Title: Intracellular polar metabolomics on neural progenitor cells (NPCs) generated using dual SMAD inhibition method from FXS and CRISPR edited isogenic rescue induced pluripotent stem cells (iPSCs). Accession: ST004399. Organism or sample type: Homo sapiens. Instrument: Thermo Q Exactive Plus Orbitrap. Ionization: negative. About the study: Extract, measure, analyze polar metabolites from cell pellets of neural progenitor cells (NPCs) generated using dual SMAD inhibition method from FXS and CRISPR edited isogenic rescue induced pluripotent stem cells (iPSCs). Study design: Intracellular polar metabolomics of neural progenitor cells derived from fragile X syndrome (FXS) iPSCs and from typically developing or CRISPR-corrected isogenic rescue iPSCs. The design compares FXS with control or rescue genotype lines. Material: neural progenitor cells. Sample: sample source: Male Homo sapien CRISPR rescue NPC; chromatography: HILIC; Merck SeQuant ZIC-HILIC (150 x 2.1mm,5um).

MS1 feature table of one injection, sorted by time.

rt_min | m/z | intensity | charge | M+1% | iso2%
7.09 | 143.070 | 7.6e4 | - | - | -
7.09 | 137.071 | 7.4e4 | - | - | -
7.09 | 134.017 | 6.8e4 | - | - | -
7.09 | 152.034 | 6.7e4 | - | - | -
7.11 | 121.028 | 2.6e5 | - | - | -
7.11 | 148.990 | 2.1e5 | - | - | -
7.11 | 134.071 | 1.5e5 | - | - | -
7.11 | 207.029 | 1.2e5 | - | - | -
7.11 | 175.024 | 8.9e4 | - | - | -
7.11 | 134.041 | 8.7e4 | - | - | -
7.11 | 114.027 | 8.6e4 | - | - | -
7.11 | 98.035 | 7.6e4 | - | - | -
7.11 | 215.093 | 7.3e4 | - | - | -
7.11 | 280.979 | 7.0e4 | - | - | -
7.11 | 170.081 | 6.8e4 | - | - | -
7.11 | 154.061 | 6.7e4 | - | - | -
7.14 | 133.051 | 5.3e5 | - | - | -
7.14 | 94.003 | 1.8e5 | - | - | -
7.14 | 200.057 | 1.6e5 | - | - | -
7.14 | 120.019 | 1.4e5 | - | - | -
7.14 | 172.969 | 1.3e5 | - | - | -
7.14 | 135.019 | 1.2e5 | - | - | -
7.14 | 176.046 | 1.0e5 | - | - | -
7.14 | 136.039 | 7.8e4 | - | - | -
7.14 | 221.012 | 7.6e4 | - | - | -
7.14 | 153.055 | 7.4e4 | - | - | -
7.14 | 189.041 | 6.4e4 | - | - | -
7.16 | 71.012 | 5.5e5 | - | - | -
7.16 | 158.046 | 3.1e5 | - | - | -
7.16 | 146.035 | 2.8e5 | - | - | -
7.16 | 214.073 | 2.7e5 | - | - | -
7.16 | 146.054 | 1.7e5 | - | - | -
7.16 | 196.062 | 1.6e5 | - | - | -
7.16 | 138.030 | 1.5e5 | - | - | -
7.16 | 178.061 | 1.4e5 | - | - | -
7.16 | 132.019 | 1.4e5 | - | - | -
7.16 | 123.901 | 1.3e5 | - | - | -
7.16 | 185.046 | 1.2e5 | - | - | -
7.16 | 172.051 | 1.1e5 | - | - | -
7.16 | 367.106 | 1.0e5 | 1 | 12 | -
7.16 | 100.003 | 1.0e5 | - | - | -
7.16 | 170.046 | 1.0e5 | - | - | -
7.16 | 218.104 | 1.0e5 | - | - | -
7.16 | 162.030 | 9.8e4 | - | - | -
7.16 | 252.100 | 8.7e4 | - | - | -
7.16 | 176.082 | 8.5e4 | - | - | -
7.16 | 239.068 | 7.2e4 | - | - | -
7.16 | 227.093 | 7.1e4 | - | - | -
7.18 | 97.028 | 4.1e5 | - | - | -
7.18 | 171.102 | 1.1e5 | - | - | -
7.18 | 386.973 | 9.0e4 | 1 | 13 | -
7.21 | 173.081 | 4.1e5 | - | - | -
7.21 | 165.018 | 1.4e5 | - | - | -
7.21 | 94.982 | 1.4e5 | - | - | -
7.21 | 179.034 | 7.0e4 | - | - | -
7.21 | 205.050 | 6.2e4 | - | - | -
7.26 | 94.976 | 1.3e5 | - | - | -
7.26 | 212.094 | 1.3e5 | - | - | -
7.26 | 142.040 | 1.2e5 | - | - | -
7.26 | 136.014 | 6.2e4 | - | - | -
7.26 | 299.820 | 8.6e4 | - | - | -
7.28 | 255.822 | 5.5e5 | - | - | -
7.28 | 257.819 | 5.0e5 | - | - | -
7.28 | 260.980 | 2.1e5 | - | - | -
7.28 | 167.836 | 1.9e5 | - | - | -
7.28 | 150.030 | 1.8e5 | - | - | -
7.28 | 191.056 | 1.4e5 | - | - | -
7.28 | 164.082 | 1.4e5 | - | - | -
7.28 | 191.093 | 1.3e5 | - | - | -
7.28 | 158.035 | 1.2e5 | - | - | -
7.28 | 171.831 | 1.2e5 | - | - | -
7.28 | 204.088 | 1.2e5 | - | - | -
7.28 | 297.823 | 1.2e5 | - | - | -
7.28 | 155.035 | 1.2e5 | - | - | -
7.28 | 272.944 | 1.2e5 | - | - | -
7.28 | 169.051 | 1.2e5 | - | - | -
7.28 | 126.055 | 1.1e5 | - | - | -
7.28 | 149.035 | 8.5e4 | - | - | -
7.28 | 170.046 | 8.5e4 | - | - | -
7.28 | 138.055 | 8.4e4 | - | - | -
7.28 | 221.842 | 8.0e4 | - | - | -
7.28 | 315.833 | 8.0e4 | - | - | -
7.28 | 162.041 | 7.4e4 | - | - | -
7.28 | 154.061 | 7.1e4 | - | - | -
7.28 | 230.916 | 7.0e4 | - | - | -
7.28 | 94.040 | 6.9e4 | - | - | -
7.28 | 141.066 | 6.8e4 | - | - | -
7.28 | 84.019 | 6.4e4 | - | - | -
7.28 | 259.816 | 1.6e5 | - | - | -
7.28 | 270.946 | 1.0e5 | - | - | -
7.30 | 227.999 | 2.7e5 | - | - | -
7.30 | 169.833 | 2.6e5 | - | - | -
7.30 | 164.835 | 1.4e5 | - | - | -
7.30 | 210.982 | 1.1e5 | - | - | -
7.33 | 133.051 | 5.2e5 | - | - | -
7.33 | 208.985 | 3.2e5 | - | - | -
7.33 | 116.024 | 2.3e5 | - | - | -
7.33 | 330.862 | 2.0e5 | - | - | -
7.33 | 94.992 | 2.0e5 | - | - | -
7.33 | 332.859 | 1.9e5 | 1 | 13 | 11
7.33 | 166.061 | 1.7e5 | - | - | -
7.33 | 258.982 | 1.7e5 | - | - | -
7.33 | 170.832 | 1.5e5 | - | - | -
7.33 | 165.077 | 1.3e5 | - | - | -
7.33 | 140.045 | 1.3e5 | - | - | -
7.33 | 168.835 | 8.9e4 | - | - | -
7.33 | 193.815 | 7.4e4 | - | - | -
7.33 | 255.881 | 6.6e4 | - | - | -
7.35 | 252.884 | 6.1e5 | - | - | -
7.35 | 160.051 | 2.8e5 | - | - | -
7.35 | 226.012 | 2.6e5 | - | - | -
7.35 | 283.030 | 2.5e5 | - | - | -
7.35 | 305.045 | 1.6e5 | - | - | -
7.35 | 151.061 | 1.2e5 | - | - | -
7.35 | 167.020 | 9.3e4 | - | - | -
7.35 | 153.055 | 7.6e4 | - | - | -
7.36 | 229.072 | 1.3e5 | - | - | -
7.36 | 361.007 | 1.1e5 | 1 | 13 | -
7.36 | 262.036 | 8.8e4 | - | - | -
7.36 | 417.180 | 7.0e4 | 1 | 23 | 29
7.38 | 254.882 | 5.7e5 | - | - | -
7.38 | 134.864 | 4.4e5 | - | - | -
7.38 | 293.176 | 3.2e5 | 1 | 20 | -
7.38 | 136.862 | 2.1e5 | - | - | -
7.38 | 155.910 | 1.9e5 | - | - | -
7.38 | 328.169 | 1.6e5 | 1 | 17 | 32
7.38 | 378.098 | 1.6e5 | 1 | 14 | -
7.38 | 157.907 | 1.6e5 | - | - | -
7.38 | 201.801 | 1.4e5 | - | - | -
7.38 | 172.829 | 1.2e5 | - | - | -
7.38 | 170.023 | 1.2e5 | - | - | -
7.38 | 206.030 | 9.1e4 | - | - | -
7.38 | 319.006 | 8.6e4 | - | - | -
7.38 | 253.884 | 6.7e4 | - | - | -
7.38 | 282.033 | 6.5e4 | - | - | -
7.38 | 239.003 | 1.3e5 | - | - | -
7.38 | 257.939 | 8.3e4 | - | - | -
7.40 | 163.839 | 5.5e5 | - | - | -
7.40 | 166.834 | 4.1e5 | - | - | -
7.40 | 212.928 | 3.0e5 | - | - | -
7.40 | 136.890 | 2.5e5 | - | - | -
7.40 | 203.092 | 2.3e5 | - | - | -
7.40 | 262.996 | 2.1e5 | - | - | -
7.40 | 260.998 | 2.0e5 | - | - | -
7.40 | 230.904 | 1.5e5 | 1 | 10 | 51
7.40 | 190.035 | 1.3e5 | - | - | -
7.40 | 130.956 | 1.2e5 | - | - | -
7.40 | 229.996 | 1.1e5 | 1 | 9 | -
7.40 | 182.824 | 1.1e5 | - | - | -
7.40 | 166.017 | 8.8e4 | - | - | -
7.40 | 464.861 | 8.1e4 | - | - | -
7.42 | 138.874 | 3.4e5 | - | - | -
7.42 | 168.831 | 1.8e5 | - | - | -
7.42 | 156.042 | 1.3e5 | - | - | -
7.42 | 140.871 | 1.0e5 | - | - | -
7.42 | 228.009 | 9.8e4 | - | - | -
7.42 | 144.066 | 9.7e4 | - | - | -
7.42 | 175.024 | 9.3e4 | - | - | -
7.42 | 134.017 | 9.2e4 | - | - | -
7.42 | 338.895 | 9.1e4 | - | - | -
7.42 | 295.097 | 8.8e4 | - | - | -
7.43 | 336.899 | 4.7e5 | - | - | -
7.43 | 311.912 | 2.9e5 | - | - | -
7.43 | 315.905 | 8.1e4 | - | - | -
7.45 | 91.029 | 5.4e5 | - | - | -
7.45 | 363.023 | 4.7e5 | 1 | 17 | -
7.45 | 136.876 | 3.0e5 | - | - | -
7.45 | 178.071 | 1.8e5 | - | - | -
7.45 | 362.027 | 1.5e5 | - | - | -
7.45 | 150.886 | 9.8e4 | - | - | -
7.45 | 193.090 | 7.2e4 | - | - | -
7.45 | 126.055 | 7.2e4 | - | - | -
7.45 | 295.026 | 6.4e4 | - | - | -
7.45 | 286.048 | 1.5e5 | - | - | -
7.47 | 119.034 | 4.3e5 | - | - | -
7.47 | 287.042 | 1.3e5 | - | - | -
7.47 | 108.901 | 1.2e5 | - | - | -
7.47 | 418.112 | 1.1e5 | - | - | -
7.47 | 152.883 | 1.0e5 | - | - | -
7.47 | 223.028 | 9.1e4 | - | - | -
7.47 | 161.841 | 8.0e4 | - | - | -
7.47 | 196.975 | 7.8e4 | - | - | -
7.47 | 135.894 | 7.1e4 | - | - | -
7.47 | 262.784 | 6.8e4 | - | - | -
7.47 | 251.106 | 6.5e4 | 1 | 23 | -
7.48 | 267.035 | 1.7e5 | - | - | -
7.48 | 249.024 | 6.7e4 | - | - | -
7.49 | 268.801 | 1.0e5 | - | - | -
7.49 | 511.876 | 7.8e4 | - | - | -
7.52 | 207.068 | 2.2e5 | - | - | -
7.52 | 441.000 | 1.2e5 | 1 | 19 | -
7.52 | 132.041 | 8.7e4 | - | - | -
7.52 | 112.922 | 8.0e4 | - | - | -
7.54 | 371.137 | 1.0e5 | - | - | -
7.55 | 230.104 | 1.0e5 | - | - | -
7.57 | 228.089 | 2.4e5 | - | - | -
7.57 | 217.083 | 1.9e5 | - | - | -
7.57 | 252.100 | 1.0e5 | - | - | -
7.57 | 169.050 | 9.2e4 | - | - | -
7.57 | 252.065 | 7.3e4 | - | - | -
